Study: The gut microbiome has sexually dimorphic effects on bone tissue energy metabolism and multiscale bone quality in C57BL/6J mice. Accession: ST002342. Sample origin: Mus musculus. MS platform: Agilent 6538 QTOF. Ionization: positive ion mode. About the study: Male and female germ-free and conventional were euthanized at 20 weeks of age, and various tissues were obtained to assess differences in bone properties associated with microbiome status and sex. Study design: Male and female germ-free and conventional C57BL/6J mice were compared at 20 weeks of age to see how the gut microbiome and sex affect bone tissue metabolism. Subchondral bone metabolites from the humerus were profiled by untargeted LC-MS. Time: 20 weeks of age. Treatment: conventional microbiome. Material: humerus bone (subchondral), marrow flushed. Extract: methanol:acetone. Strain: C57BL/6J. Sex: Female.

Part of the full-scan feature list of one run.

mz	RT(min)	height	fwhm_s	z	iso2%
111.940	19.78	2.5e3	20	-	-
132.936	19.78	1.6e3	48	-	-
250.174	19.80	1.3e3	14	-	-
150.929	19.83	2.5e3	18	-	-
111.965	19.83	2.0e3	50	-	-
121.968	19.85	2.5e3	41	-	-
138.097	19.85	1.8e3	16	-	-
162.903	19.85	1.2e3	14	-	-
158.972	19.87	2.9e3	72	-	-
126.124	19.87	1.9e3	89	-	-
381.291	19.87	1.7e3	64	-	-
128.948	19.89	3.8e3	129	-	-
110.956	19.89	2.8e3	14	-	-
110.056	19.89	2.0e3	5	-	-
1521.951	19.89	1.5e3	117	-	-
124.036	19.89	1.2e3	11	-	-
126.965	19.92	2.5e3	29	-	-
176.986	19.92	1.9e3	65	-	-
226.906	19.92	1.3e3	10	-	-
297.164	19.92	1.2e3	8	-	-
134.940	19.94	2.7e3	147	-	-
153.000	19.94	1.8e3	34	-	-
123.027	19.94	1.5e3	61	-	-
109.099	19.94	1.4e3	20	-	-
172.861	19.94	1.4e3	23	-	-
245.127	19.94	1.2e3	16	-	-
193.923	19.96	4.1e3	34	-	-
158.959	19.96	2.0e3	26	-	-
220.932	19.96	1.8e3	89	-	-
110.970	19.96	1.6e3	12	-	-
1543.936	19.96	1.0e3	14	-	-
150.933	19.99	2.3e3	8	-	-
193.972	19.99	1.7e3	41	-	-
143.995	19.99	1.4e3	23	-	-
236.851	19.99	1.3e3	18	-	-
156.957	20.01	1.8e3	45	-	-
198.909	20.01	1.5e3	11	-	-
215.119	20.01	1.2e3	8	-	-
305.154	20.03	1.3e3	14	-	-
133.908	20.03	1.3e3	15	-	-
126.997	20.03	1.1e3	10	-	-
294.896	20.05	1.6e3	15	-	-
135.001	20.05	1.4e3	19	-	-
138.101	20.05	1.4e3	11	-	-
116.992	20.08	2.7e3	19	-	-
239.234	20.10	1.3e3	33	-	-
130.998	20.14	3.5e3	185	-	-
120.949	20.14	2.1e3	31	-	-
130.962	20.14	1.3e3	8	-	-
118.907	20.17	2.7e3	8	-	-
110.970	20.17	1.7e3	12	-	-
130.155	20.17	1.6e3	25	-	-
128.960	20.19	2.1e3	19	-	-
150.933	20.21	2.0e3	33	-	-
112.987	20.21	1.5e3	31	-	-
134.887	20.24	3.5e3	14	-	-
114.985	20.24	1.3e3	29	-	-
258.247	20.24	1.1e3	10	-	-
150.912	20.26	2.1e3	63	-	-
133.008	20.28	1.5e3	12	-	-
250.174	20.28	1.4e3	19	-	-
214.915	20.30	3.5e3	121	-	-
111.943	20.30	2.2e3	19	-	-
138.097	20.30	2.2e3	20	-	-
110.056	20.30	1.5e3	19	-	-
204.884	20.30	1.2e3	14	-	-
110.974	20.33	1.5e3	23	-	-
267.113	20.33	1.5e3	18	-	-
113.935	20.33	1.5e3	7	-	-
106.062	20.33	1.3e3	10	-	-
126.997	20.35	1.6e3	33	-	-
305.239	20.35	1.3e3	14	-	-
277.210	20.37	1.5e3	15	-	-
158.959	20.39	1.9e3	29	-	-
138.101	20.42	1.9e3	7	-	-
125.960	20.42	1.5e3	15	-	-
243.936	20.42	1.4e3	40	-	-
130.155	20.44	1.5e3	34	-	-
285.271	20.46	2.6e3	44	-	-
285.276	20.49	2.5e3	75	-	-
101.990	20.51	1.0e3	42	-	-
132.099	20.53	1.2e3	54	-	-
162.903	20.53	1.1e3	11	-	-
112.987	20.55	2.1e3	25	-	-
105.068	20.55	9.8e2	18	-	-
158.976	20.58	2.4e3	18	-	-
164.925	20.58	1.6e3	11	-	-
113.939	20.58	1.2e3	14	-	-
149.935	20.58	9.7e2	10	-	-
413.261	20.62	3.4e3	301	-	-
245.127	20.62	1.4e3	14	-	-
1543.934	20.62	9.0e2	12	-	-
156.887	20.64	1.8e3	38	-	-
125.984	20.67	1.8e3	41	-	-
120.949	20.67	1.7e3	10	-	-
149.042	20.69	2.2e3	183	-	-
142.958	20.69	1.4e3	12	-	-
111.940	20.71	2.4e3	46	-	-
130.982	20.71	2.4e3	68	-	-
117.935	20.71	2.2e3	11	-	-
110.056	20.71	1.6e3	50	-	-
108.077	20.71	1.5e3	12	-	-
177.950	20.71	1.3e3	37	-	-
201.883	20.73	1.5e3	30	-	-
116.947	20.73	1.3e3	25	-	-
143.995	20.73	1.1e3	12	-	-
101.990	20.73	1.0e3	34	-	-
240.953	20.76	1.5e3	18	-	-
277.210	20.78	1.0e3	18	-	-
134.988	20.80	2.0e3	143	-	-
110.067	20.80	1.3e3	20	-	-
193.991	20.83	1.9e3	89	-	-
142.954	20.83	1.8e3	14	-	-
110.945	20.85	3.2e3	18	-	-
116.928	20.85	3.2e3	163	-	-
193.923	20.87	3.7e3	33	-	-
113.935	20.87	1.7e3	23	-	-
425.210	20.87	1.2e3	12	-	-
100.939	20.89	4.3e3	11	-	-
1243.958	20.89	2.7e3	193	-	-
117.931	20.89	2.7e3	154	-	-
124.036	20.89	1.3e3	11	-	-
1543.931	20.89	1.1e3	8	-	-
217.103	20.92	5.1e3	20	-	-
107.006	20.92	2.4e3	33	-	-
176.986	20.92	1.9e3	25	-	-
120.903	20.92	1.7e3	14	-	-
111.965	20.92	1.6e3	34	-	-
150.933	20.94	1.8e3	26	-	-
305.239	20.94	1.4e3	29	-	-
114.985	20.94	1.3e3	8	-	-
134.891	20.98	4.9e3	53	-	-
137.962	20.98	3.6e3	226	-	-
115.975	20.98	3.0e3	18	-	-
121.968	20.98	1.5e3	25	-	-
1243.957	21.01	2.2e3	38	-	-
133.008	21.01	1.4e3	50	-	-
176.926	21.03	3.8e3	105	-	-
215.083	21.03	1.7e3	57	-	-
381.291	21.03	1.6e3	65	-	-
162.903	21.03	1.3e3	15	-	-
143.995	21.03	1.1e3	15	-	-
316.794	21.03	9.8e2	26	-	-
110.970	21.05	1.7e3	22	-	-
142.974	21.08	2.6e3	67	-	-
226.901	21.08	1.7e3	30	-	-
353.263	21.10	2.8e3	227	-	-
156.957	21.10	1.6e3	46	-	-
134.887	21.12	3.8e3	11	-	-
140.915	21.14	8.0e2	11	-	-
217.097	21.17	4.4e3	31	-	-
301.134	21.17	2.4e3	112	-	-
142.970	21.19	2.2e3	18	-	-
128.960	21.19	1.6e3	23	-	-
114.951	21.21	2.4e3	15	-	-
153.000	21.21	1.3e3	22	-	-
293.202	21.21	1.3e3	27	-	-
126.997	21.21	1.3e3	23	-	-
124.036	21.21	1.1e3	23	-	-
297.164	21.23	2.1e3	12	-	-
111.943	21.26	1.7e3	8	-	-
243.936	21.26	1.1e3	11	-	-
134.891	21.28	1.7e3	12	-	-
231.905	21.28	1.2e3	10	-	-
146.077	21.30	4.0e3	54	-	-
126.961	21.30	1.9e3	16	-	-
250.174	21.30	1.3e3	23	-	-
248.893	21.30	1.1e3	23	-	-
128.069	21.30	1.0e3	14	-	-
285.276	21.33	4.4e3	18	-	-
158.972	21.33	1.9e3	10	-	-
277.210	21.33	1.4e3	11	-	-
257.242	21.35	4.7e3	241	-	-
132.099	21.35	1.7e3	20	-	-
243.888	21.35	1.3e3	14	-	-
323.221	21.35	1.3e3	16	-	-
1543.942	21.35	8.5e2	10	-	-
301.140	21.37	2.0e3	19	-	-
425.210	21.37	1.7e3	29	-	-
267.266	21.37	1.3e3	16	-	-
307.254	21.37	1.2e3	7	-	-
100.074	21.39	2.2e3	123	-	-
105.068	21.39	1.4e3	16	-	-
300.910	21.42	8.3e2	11	-	-
305.148	21.44	1.4e3	15	-	-
142.974	21.46	1.9e3	27	-	-
267.119	21.46	1.3e3	33	-	-
110.945	21.46	1.3e3	10	-	-
269.129	21.46	1.3e3	63	-	-
144.062	21.46	1.3e3	16	-	-
143.995	21.48	1.1e3	15	-	-
172.093	21.51	1.5e3	19	-	-
239.234	21.51	1.4e3	19	-	-
109.099	21.51	1.4e3	8	-	-
173.076	21.51	1.2e3	38	-	-
114.955	21.53	1.3e3	25	-	-
215.083	21.55	1.8e3	22	-	-
126.089	21.55	8.7e2	14	-	-
259.125	21.57	8.1e2	12	-	-
121.964	21.57	7.3e2	7	-	-
120.968	21.60	1.9e3	10	-	-
289.119	21.60	1.7e3	15	-	-
249.102	21.60	6.8e2	12	-	-
441.287	21.62	1.1e3	8	-	-
277.210	21.62	1.0e3	8	-	-
114.088	21.64	1.6e3	52	-	-
111.943	21.64	1.5e3	15	-	-
1259.932	21.67	1.8e3	46	-	-
175.118	21.67	1.0e3	7	-	-
107.943	21.67	9.5e2	8	-	-
223.088	21.69	1.4e3	11	-	-
161.101	21.71	1.1e3	18	-	-
331.204	21.71	7.7e2	14	-	-
319.219	21.73	1.3e3	20	-	-
133.924	21.76	2.3e3	7	-	-
126.957	21.76	1.7e3	8	-	-
250.174	21.78	1.0e3	15	-	-
437.190	21.82	2.7e3	22	-	-
121.086	21.82	1.4e3	25	-	-
172.093	21.82	1.3e3	11	-	-
126.062	21.85	1.2e3	14	-	-
307.858	21.87	1.6e3	11	-	-
200.950	21.94	1.7e3	27	-	-
222.885	21.94	1.1e3	12	-	-
538.761	21.96	1.7e3	14	-	-
122.141	21.96	9.1e2	22	-	-
366.816	21.98	2.0e3	18	-	-
151.121	21.98	1.3e3	10	-	-
249.904	22.01	2.5e3	30	-	-
213.139	22.01	1.2e3	11	-	-
331.204	22.01	1.2e3	10	-	-
824.632	22.01	1.1e3	5	-	-
424.772	22.01	9.2e2	10	-	-
420.853	22.03	2.1e3	15	-	-
505.829	22.03	2.0e3	12	-	-
114.088	22.03	1.6e3	52	-	-
621.746	22.03	1.5e3	10	-	-
511.743	22.03	1.4e3	14	-	-
766.675	22.03	1.1e3	12	-	-
165.922	22.05	3.3e3	23	-	-
310.855	22.05	3.2e3	23	-	-
142.945	22.05	2.3e3	31	-	-
596.724	22.05	1.9e3	12	-	-
563.787	22.05	1.9e3	16	-	-
334.879	22.05	1.9e3	26	-	-
395.830	22.05	1.8e3	19	-	-
426.767	22.05	1.7e3	16	-	-
453.786	22.05	1.6e3	18	-	-
419.855	22.05	1.6e3	8	-	-
308.859	22.07	5.6e3	11	-	-
283.833	22.07	2.7e3	23	-	-
223.878	22.07	2.5e3	23	-	-
368.811	22.07	2.2e3	15	-	-
362.890	22.07	1.8e3	10	-	-
196.860	22.07	1.6e3	18	-	-
681.704	22.07	1.5e3	16	-	-
569.707	22.07	1.1e3	15	-	-
250.900	22.10	4.7e3	20	-	-
393.833	22.10	3.2e3	15	-	-
277.917	22.10	2.6e3	18	-	-
478.807	22.10	2.4e3	11	-	-
536.769	22.10	2.3e3	15	-	-
451.788	22.10	1.9e3	19	-	-
146.077	22.10	1.5e3	10	-	-
705.573	22.10	1.4e3	15	-	-
308.853	22.12	4.0e3	14	-	-
281.839	22.12	3.0e3	23	-	-
252.893	22.12	1.8e3	7	-	-
260.925	22.12	1.3e3	10	-	-
192.941	22.14	3.8e3	20	-	-
269.860	22.14	1.5e3	12	-	-
305.148	22.17	4.5e3	7	-	-
124.404	22.17	3.4e3	15	-	-
124.555	22.17	2.4e3	18	-	-
215.119	22.19	3.9e3	110	-	-
158.066	22.19	2.6e3	18	-	-
124.489	22.19	2.6e3	15	-	-
225.875	22.19	2.3e3	22	-	-
386.873	22.19	1.8e3	15	-	-
273.160	22.19	1.8e3	22	-	-
124.582	22.19	1.7e3	18	-	-
124.664	22.19	1.7e3	8	-	-
245.095	22.21	4.1e3	104	-	-
124.423	22.21	3.4e3	8	-	-
161.101	22.21	2.9e3	26	-	-
124.621	22.21	1.8e3	14	-	-
318.884	22.21	1.7e3	15	-	-
175.118	22.23	2.6e3	29	-	-
291.116	22.23	1.9e3	14	-	-
438.187	22.23	1.7e3	10	-	-
148.089	22.26	2.7e3	19	-	-
349.176	22.26	2.3e3	20	-	-
213.139	22.26	1.9e3	11	-	-
124.629	22.26	1.6e3	8	-	-
233.906	22.28	2.6e3	27	-	-
262.129	22.28	1.9e3	15	-	-
231.117	22.28	1.6e3	8	-	-
437.190	22.30	4.1e3	18	-	-
215.083	22.30	3.3e3	18	-	-
338.337	22.30	2.1e3	26	-	-
124.640	22.30	1.4e3	10	-	-
162.996	22.32	3.5e3	22	-	-
295.087	22.32	2.2e3	18	-	-
427.839	22.32	1.3e3	14	-	-
369.258	22.35	1.6e3	10	-	-
206.890	22.37	3.7e3	48	-	-
252.871	22.37	2.4e3	20	-	-
355.279	22.37	1.9e3	16	-	-
420.875	22.39	4.7e3	10	-	-
245.133	22.39	4.3e3	48	-	-
124.210	22.41	3.8e3	10	-	-
174.143	22.41	3.8e3	53	-	-
259.108	22.41	2.6e3	46	-	-
437.867	22.44	4.0e3	30	-	-
208.886	22.44	2.8e3	34	-	-
176.062	22.44	2.1e3	16	-	-
389.243	22.48	2.4e3	26	-	-
550.620	22.51	4.2e3	64	1	-
124.268	22.51	3.4e3	8	-	-
175.030	22.51	3.0e3	29	-	-
146.978	22.51	2.1e3	15	-	-
124.338	22.53	2.8e3	11	-	-
368.417	22.53	2.5e3	7	-	-
311.923	22.53	2.2e3	33	-	-
625.854	22.53	2.1e3	8	-	-
332.325	22.53	2.1e3	18	-	-
285.329	22.55	5.0e3	53	-	-
505.852	22.55	3.0e3	26	-	-
573.840	22.55	2.8e3	29	-	-
379.907	22.55	2.6e3	7	-	-
709.819	22.55	2.6e3	40	-	-
175.952	22.55	1.9e3	30	-	-
198.125	22.57	5.7e3	135	-	-
284.907	22.57	3.3e3	50	-	-
410.847	22.57	3.3e3	20	-	-
540.887	22.60	5.7e3	18	-	-
462.862	22.60	2.6e3	22	-	-
227.158	22.60	2.5e3	30	-	-
231.053	22.60	2.1e3	45	-	-
394.876	22.60	2.1e3	20	-	-
913.777	22.60	1.8e3	20	-	-
447.894	22.64	3.4e3	26	-	-
777.799	22.64	2.9e3	35	-	-
354.892	22.64	2.5e3	19	-	-
331.204	22.64	2.3e3	34	-	-
226.210	22.64	1.8e3	18	-	-
135.102	22.66	3.0e3	18	-	-
489.882	22.66	2.0e3	20	-	-
295.147	22.69	3.3e3	90	-	-
478.838	22.69	2.5e3	50	-	-
176.141	22.71	4.2e3	53	-	-
162.996	22.71	3.5e3	18	-	-
410.854	22.71	3.3e3	29	-	-
625.854	22.71	2.4e3	26	-	-
167.152	22.71	2.4e3	12	-	-
802.797	22.71	1.8e3	8	-	-
379.913	22.76	2.7e3	12	-	-
666.831	22.78	3.2e3	23	-	-
184.883	22.80	4.7e3	20	-	-
693.843	22.80	2.4e3	38	-	-
447.901	22.82	3.2e3	12	-	-
845.790	22.82	2.7e3	41	-	-
104.104	22.85	4.8e3	91	-	-
641.833	22.85	2.2e3	14	-	-
844.783	22.85	2.1e3	15	-	-
389.243	22.87	2.4e3	27	-	-
298.965	22.87	2.4e3	12	-	-
124.272	22.89	1.8e3	11	-	-
750.783	22.91	4.0e3	67	-	-
546.823	22.91	3.3e3	63	-	-
786.826	22.91	2.5e3	12	-	-
666.822	22.94	3.6e3	71	-	-
598.842	22.96	5.2e3	93	-	-
122.160	22.96	3.6e3	31	-	-
530.855	22.96	3.4e3	53	-	-
447.894	22.96	3.3e3	35	-	-
104.958	22.98	3.8e3	49	-	-
134.016	22.98	2.9e3	10	-	-
818.770	23.01	3.4e3	82	-	-
515.882	23.01	2.9e3	46	-	-
938.770	23.03	3.5e3	116	-	-
682.794	23.05	3.5e3	61	-	-
124.183	23.07	2.5e3	25	-	-
146.978	23.10	2.7e3	14	-	-
820.772	23.10	2.4e3	11	-	-
854.813	23.12	3.4e3	119	-	-
684.795	23.12	2.4e3	48	-	-
734.812	23.14	2.8e3	45	-	-
626.838	23.16	3.8e3	109	-	-
870.784	23.19	3.6e3	102	-	-
1022.729	23.19	2.4e3	33	-	-
954.744	23.21	2.8e3	57	-	-
162.992	23.23	5.0e3	45	-	-
289.119	23.23	3.9e3	74	-	-
558.852	23.23	3.7e3	105	-	-
106.062	23.23	3.3e3	52	-	-
614.810	23.23	3.0e3	72	-	-
490.861	23.25	3.4e3	65	-	-
802.797	23.25	3.0e3	74	-	-
284.907	23.25	2.8e3	22	-	-
